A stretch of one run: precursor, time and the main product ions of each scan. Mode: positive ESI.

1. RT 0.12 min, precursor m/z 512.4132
<peaks>
picco 512.4158: 1000
picco 327.1999: 453
picco 133.0867: 107
picco 495.3935: 92
picco 89.0622: 51
picco 177.1089: 37
picco 221.1415: 15
picco 283.1658: 14
picco 239.1513: 12
picco 452.0931: 9
picco 410.1711: 9
picco 406.8127: 9
picco 406.8619: 9
picco 309.1942: 8
picco 283.1838: 6
</peaks>

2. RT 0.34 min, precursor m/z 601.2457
<peaks>
picco 566.2675: 1000
picco 217.0972: 887
picco 173.0737: 825
picco 155.0638: 738
picco 433.1880: 643
picco 584.2762: 616
picco 477.2135: 410
picco 389.1657: 377
picco 390.1675: 352
picco 261.1227: 345
picco 416.2458: 338
picco 415.2391: 337
picco 350.1765: 286
picco 218.0991: 235
picco 336.0404: 228
picco 349.1754: 190
picco 592.7780: 186
picco 434.1884: 186
</peaks>

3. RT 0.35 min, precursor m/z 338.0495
<peaks>
picco 179.0401: 1000
picco 177.0427: 984
picco 71.0390: 228
picco 285.0455: 183
picco 88.0636: 172
picco 320.9215: 142
picco 232.0448: 133
picco 230.0437: 69
picco 321.2299: 67
picco 196.0673: 65
picco 215.1287: 61
picco 98.9831: 59
picco 73.0355: 58
picco 141.0664: 57
picco 201.0533: 54
picco 303.2121: 53
picco 194.0768: 50
picco 143.0640: 44
</peaks>

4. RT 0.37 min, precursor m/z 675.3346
<peaks>
picco 675.3406: 1000
picco 511.2223: 116
picco 593.2277: 47
picco 511.1596: 21
picco 217.1054: 20
picco 495.1784: 20
picco 433.2006: 14
picco 634.3425: 13
picco 626.3368: 13
picco 615.1796: 13
picco 592.9103: 13
picco 577.2139: 11
picco 673.2990: 11
picco 429.0992: 11
picco 657.1833: 11
picco 649.3138: 11
picco 639.1844: 11
picco 603.2654: 10
</peaks>

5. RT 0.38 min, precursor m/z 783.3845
<peaks>
picco 734.4155: 1000
picco 685.3725: 975
picco 292.8808: 432
picco 750.4427: 326
picco 723.1102: 256
picco 683.3583: 240
picco 685.2417: 236
picco 332.8854: 217
picco 603.2476: 210
picco 685.1618: 199
picco 559.1423: 191
picco 543.1782: 177
picco 527.1970: 175
picco 166.9494: 169
picco 330.9495: 156
picco 733.9370: 155
picco 133.0840: 154
picco 529.2017: 153
</peaks>

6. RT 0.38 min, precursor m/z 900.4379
<peaks>
picco 900.4382: 1000
picco 851.4869: 632
picco 720.8552: 226
picco 292.8777: 226
picco 704.7054: 208
picco 802.6796: 201
picco 720.6810: 174
picco 316.9182: 164
picco 865.4042: 161
picco 649.2891: 157
picco 540.8765: 154
picco 802.8461: 152
picco 472.8517: 151
picco 704.8918: 142
picco 802.7133: 139
picco 867.8318: 132
picco 802.4540: 127
picco 433.2021: 126
</peaks>

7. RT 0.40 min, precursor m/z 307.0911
<peaks>
picco 307.0919: 1000
picco 272.1931: 150
picco 290.2030: 100
picco 166.9512: 85
picco 186.1218: 40
picco 247.0301: 36
picco 216.9267: 36
picco 112.8956: 33
picco 232.8989: 32
picco 247.0791: 28
picco 136.9381: 24
picco 208.9999: 21
picco 209.0563: 21
picco 224.9790: 20
picco 185.1135: 19
picco 207.0159: 18
picco 101.0587: 15
picco 208.9676: 14
</peaks>

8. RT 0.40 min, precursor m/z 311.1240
<peaks>
picco 311.1247: 1000
picco 114.8933: 198
picco 112.8962: 70
picco 212.8692: 59
picco 212.9723: 37
picco 136.9395: 36
picco 228.9527: 23
picco 237.1113: 13
picco 234.9189: 9
picco 209.1189: 9
picco 228.9879: 8
picco 251.0421: 8
picco 138.9393: 7
picco 236.9167: 6
picco 210.8762: 6
picco 191.1068: 6
picco 212.8408: 6
picco 250.9395: 6
</peaks>

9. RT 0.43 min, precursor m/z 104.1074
<peaks>
picco 104.1091: 1000
picco 60.0842: 394
picco 58.0685: 266
picco 59.0756: 23
picco 56.0537: 7
</peaks>

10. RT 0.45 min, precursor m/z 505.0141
<peaks>
picco 505.0114: 1000
picco 395.0415: 135
picco 187.0987: 101
picco 285.0774: 25
picco 151.1231: 18
picco 407.1582: 12
picco 136.9404: 9
picco 308.8471: 9
picco 234.9153: 7
picco 407.1024: 7
picco 407.1229: 7
picco 243.0209: 7
picco 442.8415: 6
picco 488.3205: 6
picco 172.9779: 6
picco 277.0824: 6
picco 176.8732: 6
picco 407.0266: 6
</peaks>

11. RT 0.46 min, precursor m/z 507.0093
<peaks>
picco 507.0109: 1000
picco 425.1340: 258
picco 187.0999: 84
picco 397.0430: 76
picco 395.0441: 63
picco 285.0767: 23
picco 472.3003: 22
picco 189.0954: 21
picco 151.1247: 15
picco 409.1568: 15
picco 311.1235: 12
picco 172.9759: 8
picco 490.3086: 8
picco 287.0774: 6
picco 136.9415: 6
picco 267.0627: 5
</peaks>

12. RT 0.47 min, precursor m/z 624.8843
<peaks>
picco 425.1338: 1000
picco 527.0739: 118
picco 616.4224: 113
picco 527.0051: 92
picco 527.2173: 85
picco 526.9129: 84
picco 427.1369: 79
picco 316.9174: 77
picco 166.9488: 75
picco 466.8347: 67
picco 234.9093: 63
picco 136.9391: 57
picco 311.1215: 51
picco 176.8760: 47
picco 527.1863: 43
picco 426.1362: 43
picco 543.1836: 43
picco 623.3352: 41
</peaks>

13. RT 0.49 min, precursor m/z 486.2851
<peaks>
picco 486.2850: 1000
picco 100.1132: 241
picco 387.1819: 71
picco 469.3391: 52
picco 105.0707: 21
picco 83.0877: 20
picco 267.1242: 10
picco 415.3168: 7
picco 451.3412: 7
picco 55.0578: 7
picco 469.2471: 6
picco 121.0651: 6
picco 159.1396: 5
picco 484.7361: 5
</peaks>

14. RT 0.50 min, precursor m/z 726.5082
<peaks>
picco 726.5043: 1000
picco 454.1687: 203
picco 453.1649: 197
picco 425.1344: 180
picco 426.1388: 150
picco 409.1650: 29
picco 428.1397: 27
picco 410.1621: 24
picco 133.0873: 24
picco 718.0031: 22
picco 145.1214: 21
picco 312.1211: 20
picco 340.1593: 19
picco 311.1193: 19
picco 177.1108: 18
picco 89.0598: 16
picco 147.1016: 16
picco 677.3866: 14
</peaks>

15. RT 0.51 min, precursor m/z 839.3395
<peaks>
picco 453.1656: 1000
picco 425.1348: 468
picco 839.3370: 137
</peaks>

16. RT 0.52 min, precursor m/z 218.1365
<peaks>
picco 201.1117: 1000
picco 218.1398: 909
picco 115.0397: 566
picco 87.0454: 374
picco 98.9761: 204
picco 133.0502: 123
picco 200.0242: 90
picco 183.0993: 89
picco 159.0309: 56
picco 200.0565: 52
picco 201.1451: 51
picco 158.9976: 49
picco 158.0100: 41
picco 140.0005: 40
picco 109.1013: 35
picco 141.0918: 34
picco 69.0734: 31
picco 165.0900: 31
</peaks>

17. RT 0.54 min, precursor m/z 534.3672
<peaks>
picco 499.3228: 1000
picco 517.3351: 311
picco 413.2533: 154
picco 257.1728: 92
picco 329.2295: 70
picco 243.1560: 63
picco 343.2486: 40
picco 171.1016: 30
picco 229.1461: 26
picco 157.0873: 25
picco 271.1887: 18
picco 125.0988: 17
picco 315.2152: 16
picco 395.2455: 16
picco 441.2890: 15
picco 497.7171: 15
picco 239.1600: 13
picco 462.9392: 10
</peaks>

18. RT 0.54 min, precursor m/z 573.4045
<peaks>
picco 573.4037: 1000
picco 513.1752: 361
picco 564.8916: 161
picco 159.1124: 59
picco 89.0608: 48
picco 437.1906: 39
picco 453.1567: 38
picco 453.1742: 34
picco 133.0827: 33
picco 372.2181: 33
picco 177.1118: 32
picco 514.1639: 31
picco 571.5933: 31
picco 145.1227: 29
picco 565.3962: 24
picco 147.0954: 24
picco 293.2078: 23
picco 159.1416: 22
</peaks>

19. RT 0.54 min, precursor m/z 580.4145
<peaks>
picco 580.4114: 1000
picco 571.8963: 169
picco 166.1251: 58
picco 476.1465: 42
picco 166.0865: 41
picco 145.1248: 35
picco 133.0853: 34
picco 177.1113: 31
picco 563.3308: 29
picco 415.2099: 28
picco 572.3832: 27
picco 563.2219: 25
picco 545.3632: 25
picco 191.1264: 25
picco 89.0651: 24
picco 203.1613: 22
picco 437.1822: 22
picco 558.3640: 22
</peaks>

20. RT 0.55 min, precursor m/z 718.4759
<peaks>
picco 683.4305: 1000
picco 454.1677: 708
picco 453.1671: 528
picco 415.2098: 489
picco 701.4389: 435
picco 432.2393: 338
picco 387.1790: 306
picco 427.2678: 306
picco 404.2034: 241
picco 513.3389: 216
picco 438.1932: 207
picco 257.1735: 156
picco 437.1874: 149
picco 119.0858: 83
picco 239.1642: 51
picco 665.4109: 44
picco 171.1002: 40
picco 304.1986: 39
</peaks>

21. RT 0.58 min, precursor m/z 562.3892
<peaks>
picco 527.3561: 1000
picco 562.3907: 494
picco 545.3652: 366
picco 441.2845: 200
picco 271.1891: 117
picco 257.1762: 93
picco 357.2621: 59
picco 185.1181: 46
picco 343.2461: 43
picco 171.1013: 42
picco 229.1443: 31
picco 437.1971: 20
picco 285.2015: 20
picco 415.2073: 19
picco 119.0856: 16
picco 423.2708: 15
picco 469.3190: 15
picco 139.1128: 14
</peaks>

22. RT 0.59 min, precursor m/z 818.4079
<peaks>
picco 415.2109: 1000
picco 432.2375: 473
picco 387.1801: 261
picco 818.4083: 248
picco 404.2064: 151
picco 119.0858: 110
picco 281.1383: 64
picco 135.0809: 32
picco 267.1219: 21
picco 295.1176: 15
picco 105.0708: 15
picco 397.2020: 14
</peaks>

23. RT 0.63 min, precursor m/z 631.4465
<peaks>
picco 631.4457: 1000
picco 622.9336: 102
picco 437.1940: 50
picco 217.1059: 39
picco 133.0861: 28
picco 191.1260: 27
picco 145.1196: 23
picco 89.0607: 23
picco 217.1676: 21
picco 159.1402: 19
picco 177.1130: 18
picco 453.1643: 17
picco 59.0520: 17
picco 614.4377: 16
picco 623.4248: 16
picco 293.2013: 16
picco 235.1529: 15
picco 147.1002: 15
</peaks>

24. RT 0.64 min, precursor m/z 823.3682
<peaks>
picco 437.1914: 1000
picco 823.3688: 239
picco 409.1616: 194
picco 453.1665: 45
picco 409.2543: 24
</peaks>

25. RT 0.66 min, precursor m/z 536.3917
<peaks>
picco 536.3885: 1000
picco 454.1699: 780
picco 527.8754: 312
picco 519.2206: 124
picco 453.1646: 64
picco 438.1986: 59
picco 518.3247: 47
picco 89.0618: 46
picco 159.1393: 42
picco 528.3869: 41
picco 191.1295: 35
picco 145.1214: 34
picco 395.0952: 30
picco 285.7123: 29
picco 147.0967: 29
picco 103.0754: 29
picco 203.1670: 28
picco 501.3496: 28
</peaks>

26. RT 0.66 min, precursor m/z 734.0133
<peaks>
picco 734.0173: 1000
picco 699.4263: 598
picco 415.2086: 179
picco 454.1651: 131
picco 674.1840: 101
picco 453.1635: 97
picco 717.4467: 88
picco 432.2354: 84
picco 319.3000: 82
picco 437.1926: 81
picco 318.2976: 54
picco 133.0878: 52
picco 443.2612: 49
picco 189.1481: 47
picco 135.0816: 37
picco 438.1902: 35
picco 89.0615: 35
picco 529.3331: 34
</peaks>

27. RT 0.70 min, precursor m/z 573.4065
<peaks>
picco 513.1795: 1000
picco 453.1566: 218
picco 556.4098: 123
picco 564.8950: 115
picco 159.1374: 66
picco 379.1053: 62
picco 133.0876: 41
picco 145.1217: 39
picco 89.0596: 36
picco 203.1629: 35
picco 319.0853: 34
picco 514.1773: 32
picco 177.1119: 31
picco 189.1463: 25
picco 59.0522: 25
picco 565.3932: 25
picco 191.1269: 22
picco 160.1428: 20
</peaks>

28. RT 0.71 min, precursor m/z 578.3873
<peaks>
picco 543.3513: 1000
picco 578.3885: 630
picco 485.3088: 194
picco 315.2167: 107
picco 287.1844: 69
picco 229.1433: 46
picco 457.2802: 40
picco 171.1020: 35
picco 257.1725: 32
picco 427.2735: 25
picco 561.3605: 23
picco 399.2405: 21
picco 343.2476: 16
picco 211.1326: 14
picco 467.2907: 13
picco 239.1616: 11
picco 125.0944: 11
</peaks>

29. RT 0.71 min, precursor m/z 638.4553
<peaks>
picco 638.4540: 1000
picco 629.9435: 63
picco 159.1371: 38
picco 453.1658: 34
picco 621.2971: 32
picco 224.1711: 26
picco 203.1637: 25
picco 133.0848: 23
picco 415.2043: 21
picco 145.1204: 20
picco 177.1118: 14
picco 89.0614: 14
picco 205.1403: 13
picco 59.0525: 13
picco 438.1924: 13
picco 175.1287: 13
picco 224.1375: 13
picco 191.1272: 12
</peaks>

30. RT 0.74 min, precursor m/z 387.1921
<peaks>
picco 387.1935: 1000
picco 331.1299: 985
picco 175.0151: 323
picco 370.1848: 296
picco 314.1235: 251
picco 275.0680: 92
picco 313.1195: 65
picco 231.0771: 50
picco 105.0717: 40
picco 227.0465: 34
picco 83.0519: 23
picco 71.0508: 17
picco 57.0747: 16
picco 258.0628: 15
picco 173.1286: 14
picco 228.0511: 11
picco 257.0522: 11
picco 84.0532: 11
</peaks>

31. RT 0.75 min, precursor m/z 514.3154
<peaks>
picco 514.3149: 1000
picco 100.1132: 273
picco 415.2114: 259
picco 119.0861: 125
picco 497.3665: 38
picco 135.0800: 30
picco 281.1391: 28
picco 83.0872: 25
picco 159.1374: 15
picco 454.1615: 15
picco 505.8683: 12
picco 55.0581: 8
picco 397.1987: 8
picco 295.1202: 7
picco 203.1656: 7
picco 173.1532: 7
picco 512.6726: 6
picco 59.0517: 5
</peaks>

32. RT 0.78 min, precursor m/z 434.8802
<peaks>
picco 418.2210: 1000
picco 434.8798: 628
picco 417.2158: 383
picco 119.0863: 304
picco 120.0900: 260
picco 98.9845: 185
picco 322.9170: 185
picco 210.9514: 165
picco 135.0793: 127
picco 208.9518: 96
picco 136.0832: 87
picco 324.9114: 79
picco 284.1447: 68
picco 283.1453: 64
picco 121.0932: 60
picco 320.9149: 56
picco 212.9505: 48
picco 282.1401: 32
</peaks>

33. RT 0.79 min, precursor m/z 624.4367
<peaks>
picco 624.4400: 1000
picco 615.9261: 112
picco 437.1883: 59
picco 438.1909: 43
picco 616.1729: 35
picco 191.1248: 33
picco 132.1345: 22
picco 133.0854: 22
picco 210.1271: 20
picco 177.1124: 20
picco 159.1376: 19
picco 589.4515: 19
picco 89.0628: 18
picco 189.1493: 16
picco 115.1081: 15
picco 205.1435: 15
picco 221.1386: 14
picco 59.0516: 14
</peaks>

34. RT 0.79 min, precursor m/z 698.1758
<peaks>
picco 638.1569: 1000
picco 698.1772: 444
picco 594.1632: 166
picco 521.1392: 112
picco 656.1664: 97
picco 579.1439: 22
picco 689.4769: 20
picco 550.1716: 16
picco 498.1428: 13
picco 159.1369: 10
picco 415.2041: 10
</peaks>

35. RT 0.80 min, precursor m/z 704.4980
<peaks>
picco 704.5005: 1000
picco 290.2678: 276
picco 415.2131: 38
picco 695.9775: 27
picco 159.1382: 19
picco 687.4868: 18
picco 133.0854: 14
picco 89.0625: 11
picco 145.1219: 11
picco 235.1519: 10
picco 203.1646: 10
picco 696.4794: 9
picco 147.1009: 8
picco 161.1207: 8
picco 617.1761: 7
picco 437.1910: 6
picco 189.1478: 6
picco 290.1538: 6
</peaks>

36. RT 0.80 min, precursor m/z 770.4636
<peaks>
picco 770.4590: 1000
picco 339.2311: 997
picco 283.1689: 256
picco 415.2083: 68
picco 119.0848: 21
</peaks>

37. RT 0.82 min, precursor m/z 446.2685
<peaks>
picco 429.2455: 1000
picco 446.2708: 270
picco 428.8900: 229
picco 119.0859: 70
picco 318.9218: 68
picco 229.1429: 57
picco 208.9525: 55
picco 257.1751: 54
picco 133.1021: 44
picco 315.2165: 36
picco 149.0960: 28
picco 98.9855: 28
picco 171.1019: 26
picco 135.0802: 23
picco 295.1543: 15
picco 297.2033: 14
picco 415.2099: 12
picco 281.1409: 12
</peaks>

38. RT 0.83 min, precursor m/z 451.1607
<peaks>
picco 451.1623: 1000
picco 433.8884: 474
picco 395.1008: 322
picco 331.1306: 230
picco 433.1534: 130
picco 377.0870: 127
picco 387.1933: 124
picco 175.0146: 79
picco 98.9843: 74
picco 434.1781: 71
picco 321.9197: 56
picco 323.9229: 53
picco 320.9165: 46
picco 210.9501: 45
picco 339.0429: 38
picco 165.0309: 36
picco 208.9534: 33
picco 321.0243: 32
</peaks>

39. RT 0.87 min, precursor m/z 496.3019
<peaks>
picco 496.3026: 1000
picco 100.1136: 156
picco 437.1953: 53
picco 119.0869: 34
picco 397.2001: 32
picco 438.1992: 21
picco 83.0863: 20
picco 461.3628: 19
picco 479.3368: 16
picco 479.1960: 14
picco 283.1736: 14
picco 263.1283: 13
picco 479.3742: 11
picco 443.3531: 10
picco 55.0600: 9
picco 133.0665: 8
picco 438.2073: 7
picco 415.3707: 7
</peaks>

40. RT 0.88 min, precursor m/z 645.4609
<peaks>
picco 645.4586: 1000
picco 230.2482: 253
picco 231.2504: 151
picco 636.9481: 24
picco 147.1030: 16
picco 159.1414: 16
picco 203.1607: 16
picco 191.1293: 14
picco 460.2921: 11
picco 89.0609: 11
picco 173.1548: 11
picco 133.0850: 10
picco 145.1234: 9
picco 305.2448: 8
picco 636.9598: 8
picco 177.1146: 8
picco 585.1901: 8
picco 59.0617: 7
</peaks>

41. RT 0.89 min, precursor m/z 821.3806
<peaks>
picco 437.1931: 1000
picco 407.1811: 802
picco 821.3848: 557
picco 453.1670: 124
picco 804.5681: 43
picco 479.2316: 28
picco 159.1364: 15
picco 479.2556: 14
picco 203.1659: 12
picco 435.1475: 11
picco 217.1826: 11
</peaks>

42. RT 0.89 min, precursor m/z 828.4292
<peaks>
picco 397.2009: 1000
picco 414.2266: 799
picco 828.4297: 353
picco 415.2113: 347
picco 432.2419: 191
picco 263.1281: 174
picco 119.0860: 172
picco 616.1722: 61
picco 437.1931: 58
picco 399.1897: 46
picco 460.2906: 45
picco 820.0679: 44
picco 203.1629: 44
picco 768.2062: 42
picco 473.1374: 42
picco 473.1544: 40
picco 427.2212: 36
picco 247.1334: 35
</peaks>

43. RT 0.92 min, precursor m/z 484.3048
<peaks>
picco 484.3054: 1000
picco 467.3651: 338
picco 88.1137: 281
picco 431.3517: 242
picco 449.3610: 139
picco 403.3577: 120
picco 413.3400: 116
picco 100.1141: 94
picco 217.1828: 43
picco 389.3385: 40
picco 173.1536: 36
picco 159.1376: 33
picco 273.2569: 31
picco 88.0770: 29
picco 59.0517: 28
picco 421.3658: 22
picco 251.1252: 20
picco 133.0647: 20
</peaks>

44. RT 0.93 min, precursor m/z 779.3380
<peaks>
picco 437.1918: 1000
picco 365.1359: 717
picco 779.3329: 226
picco 617.1840: 99
picco 618.1802: 70
picco 616.1782: 60
picco 744.4645: 55
picco 744.5005: 33
picco 743.4136: 26
picco 381.1086: 22
picco 409.2631: 19
picco 616.1519: 17
picco 258.1889: 15
picco 479.2251: 15
picco 686.4321: 14
picco 395.2596: 13
picco 458.2757: 12
picco 743.1154: 11
</peaks>

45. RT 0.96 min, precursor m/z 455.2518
<peaks>
picco 455.2509: 1000
picco 59.0623: 251
picco 384.3346: 14
picco 391.3556: 13
picco 438.3226: 12
picco 437.2598: 11
picco 143.1174: 11
picco 446.8463: 10
picco 133.0657: 10
picco 384.3485: 9
picco 419.3376: 9
picco 438.3611: 9
picco 395.1246: 9
</peaks>

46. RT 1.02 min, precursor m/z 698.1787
<peaks>
picco 638.1573: 1000
picco 698.1782: 534
picco 594.1682: 197
picco 521.1393: 128
picco 656.1670: 97
picco 498.1477: 22
picco 579.1431: 14
</peaks>

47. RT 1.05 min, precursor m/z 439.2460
<peaks>
picco 439.2421: 1000
picco 119.0854: 396
picco 261.1113: 162
picco 133.0633: 80
picco 368.3001: 74
picco 240.1475: 68
picco 386.3059: 54
picco 386.3197: 54
picco 422.3711: 51
picco 338.2097: 45
picco 421.3198: 45
picco 403.3225: 44
picco 88.1157: 31
picco 338.1870: 30
picco 337.2142: 30
picco 101.1113: 25
picco 421.2213: 23
picco 100.1141: 22
</peaks>

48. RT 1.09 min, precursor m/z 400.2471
<peaks>
picco 88.1131: 1000
picco 400.2500: 477
picco 233.1182: 412
picco 133.0650: 348
picco 187.1114: 148
picco 383.1841: 121
picco 337.1798: 95
picco 88.0770: 84
picco 159.1163: 77
picco 119.0875: 56
picco 249.1146: 44
picco 300.1611: 42
picco 365.3052: 39
picco 383.2955: 36
picco 195.1377: 24
picco 299.1574: 24
picco 157.0972: 22
picco 231.1014: 21
</peaks>

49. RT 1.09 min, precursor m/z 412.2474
<peaks>
picco 412.2491: 1000
picco 100.1126: 912
picco 359.2924: 130
picco 83.0869: 77
picco 377.2961: 72
picco 245.1155: 56
picco 88.1148: 46
picco 377.3123: 45
picco 133.0657: 43
picco 313.2762: 41
picco 199.1055: 41
picco 395.3117: 35
picco 55.0612: 34
picco 371.1544: 33
picco 352.1816: 33
picco 371.1911: 22
picco 371.2319: 22
picco 74.0983: 20
</peaks>

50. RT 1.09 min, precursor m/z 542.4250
<peaks>
picco 542.4239: 1000
picco 184.0735: 228
picco 525.3962: 193
picco 525.1803: 121
picco 524.3138: 103
picco 173.1537: 52
picco 104.1073: 49
picco 59.0517: 35
picco 115.1116: 33
picco 159.1400: 25
picco 230.2457: 25
picco 525.2872: 17
picco 100.1136: 17
picco 483.2368: 17
picco 277.1994: 15
picco 249.1104: 14
picco 217.1789: 13
picco 507.3752: 13
</peaks>

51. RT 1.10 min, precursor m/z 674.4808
<peaks>
picco 614.1794: 1000
picco 674.4878: 264
picco 616.1756: 176
picco 555.1638: 33
picco 665.9764: 16
picco 638.1635: 16
</peaks>

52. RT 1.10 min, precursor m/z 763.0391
<peaks>
picco 616.1733: 1000
picco 763.0383: 732
picco 703.2423: 36
picco 159.1374: 21
picco 617.1790: 18
picco 465.2286: 18
picco 133.0856: 18
picco 676.1968: 16
picco 485.3203: 16
picco 754.5361: 14
picco 641.1581: 13
picco 465.2392: 11
picco 727.0873: 11
picco 618.1804: 10
picco 614.1752: 10
picco 614.2073: 10
picco 103.0833: 10
</peaks>

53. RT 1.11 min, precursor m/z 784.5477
<peaks>
picco 784.5519: 1000
picco 133.0853: 40
picco 145.1229: 17
picco 59.0510: 17
picco 782.0416: 15
picco 159.1339: 11
picco 147.1031: 10
picco 735.5991: 10
picco 337.2209: 7
picco 238.1637: 6
picco 89.0560: 5
</peaks>

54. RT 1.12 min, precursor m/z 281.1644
<peaks>
picco 151.0281: 1000
picco 150.0258: 865
picco 149.0225: 492
picco 281.1641: 406
picco 207.0914: 138
picco 57.0739: 66
picco 263.2416: 53
picco 206.0917: 52
picco 205.0816: 43
picco 122.0315: 42
picco 121.0308: 41
picco 225.1027: 41
picco 123.0323: 37
picco 245.2215: 28
picco 58.0783: 26
picco 81.0713: 25
picco 239.1536: 21
picco 264.1322: 18
</peaks>

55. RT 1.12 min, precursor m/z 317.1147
<peaks>
picco 317.1140: 1000
picco 282.2477: 174
picco 300.2604: 116
picco 256.9657: 80
picco 236.2431: 50
picco 264.2348: 26
picco 300.2212: 25
picco 281.2569: 22
picco 246.2296: 20
picco 196.9490: 19
picco 275.1977: 17
picco 69.0701: 13
picco 204.1735: 12
picco 246.2189: 12
picco 245.0295: 10
picco 102.0923: 10
picco 96.0898: 9
picco 300.2021: 9
</peaks>

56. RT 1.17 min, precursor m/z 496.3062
<peaks>
picco 496.3120: 1000
picco 100.1128: 167
picco 397.2030: 85
picco 184.0733: 69
picco 478.3231: 59
picco 263.1247: 42
picco 185.0738: 38
picco 186.0762: 30
picco 479.3867: 28
picco 104.1060: 22
picco 83.0888: 22
picco 119.0835: 19
picco 443.3547: 17
picco 283.1780: 17
picco 479.4810: 13
picco 415.3549: 13
picco 479.2608: 11
picco 479.2948: 11
</peaks>

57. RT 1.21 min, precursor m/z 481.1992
<peaks>
picco 481.1977: 1000
picco 464.2219: 29
picco 277.2141: 26
picco 421.1392: 16
picco 295.2247: 14
picco 464.3462: 12
picco 472.8229: 12
picco 472.3183: 11
picco 421.1992: 10
picco 420.9660: 9
picco 446.3145: 8
picco 251.1985: 7
picco 409.2620: 7
picco 340.2857: 7
picco 338.9660: 7
picco 445.3538: 6
picco 420.8849: 6
picco 379.1458: 5
</peaks>

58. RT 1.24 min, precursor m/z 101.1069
<peaks>
picco 101.1105: 1000
picco 59.0625: 410
picco 56.0587: 77
picco 60.0484: 44
picco 55.0666: 43
picco 55.0570: 35
picco 84.0863: 33
picco 56.0719: 33
picco 80.9764: 20
picco 83.0850: 13
</peaks>

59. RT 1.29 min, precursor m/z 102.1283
<peaks>
picco 60.0477: 1000
picco 102.1279: 828
picco 60.0839: 139
picco 58.0682: 86
picco 74.0976: 51
picco 72.0804: 18
picco 57.0739: 12
picco 84.0831: 10
</peaks>

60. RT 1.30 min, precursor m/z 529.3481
<peaks>
picco 59.0627: 1000
picco 388.2887: 948
picco 469.1659: 242
picco 340.3034: 216
picco 494.3886: 181
picco 470.2017: 154
picco 520.8704: 93
picco 473.1522: 66
picco 469.2610: 66
picco 339.2852: 56
picco 337.2112: 56
picco 272.2701: 50
picco 511.3026: 46
</peaks>

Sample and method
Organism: Homo sapiens
Run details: method: positive mode; material: postmortem serum; clinical group: control (non-SIDS death)
Dataset: Metabolomics Workbench ST000673 - GNPS - Lipidomics in (SIDS) Sudden Infant Death Syndrome
Repository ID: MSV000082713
